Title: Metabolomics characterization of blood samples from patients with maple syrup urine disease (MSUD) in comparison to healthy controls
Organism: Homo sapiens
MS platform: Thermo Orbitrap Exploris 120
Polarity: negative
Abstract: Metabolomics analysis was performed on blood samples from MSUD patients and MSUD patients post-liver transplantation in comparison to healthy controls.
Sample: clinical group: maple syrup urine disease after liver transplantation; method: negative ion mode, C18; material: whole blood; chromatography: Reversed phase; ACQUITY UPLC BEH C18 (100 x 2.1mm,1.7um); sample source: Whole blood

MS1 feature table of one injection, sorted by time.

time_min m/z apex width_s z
1.98 169.123 9.9e4 7 -
1.98 483.297 8.0e4 2 -
1.98 176.059 7.6e4 3 -
1.98 195.139 7.6e4 9 -
1.98 420.874 7.2e4 10 -
1.98 534.284 6.9e4 5 -
1.98 327.135 6.8e4 3 -
1.98 476.979 6.5e4 3 -
1.99 249.150 1.7e5 10 -
1.99 279.197 1.6e5 8 -
1.99 295.109 9.1e4 3 -
1.99 249.153 6.6e4 2 -
1.99 450.314 2.6e5 4 -
1.99 549.235 2.1e5 4 -
1.99 333.207 2.0e5 8 1
1.99 114.949 1.7e5 18 -
1.99 135.895 1.3e5 8 -
1.99 558.284 1.2e5 4 -
1.99 371.244 1.0e5 4 -
2.00 508.959 2.8e5 10 -
2.00 257.212 1.9e5 2 -
2.00 379.230 1.3e5 5 -
2.00 191.108 1.2e5 7 -
2.00 323.223 1.1e5 6 -
2.00 327.181 1.0e5 12 -
2.00 193.123 8.7e4 10 -
2.00 570.342 6.6e4 4 -
2.00 132.900 6.5e4 8 -
2.00 215.922 2.7e5 14 -
2.00 489.213 2.0e5 5 -
2.00 309.134 1.7e5 5 -
2.00 277.145 1.6e5 3 -
2.00 463.307 1.4e5 2 -
2.00 251.165 1.0e5 8 -
2.00 359.223 8.6e4 8 -
2.00 525.199 6.1e4 3 -
2.00 321.949 1.5e5 11 -
2.00 534.985 1.5e5 3 -
2.00 435.148 1.1e5 6 -
2.00 343.176 7.2e4 5 -
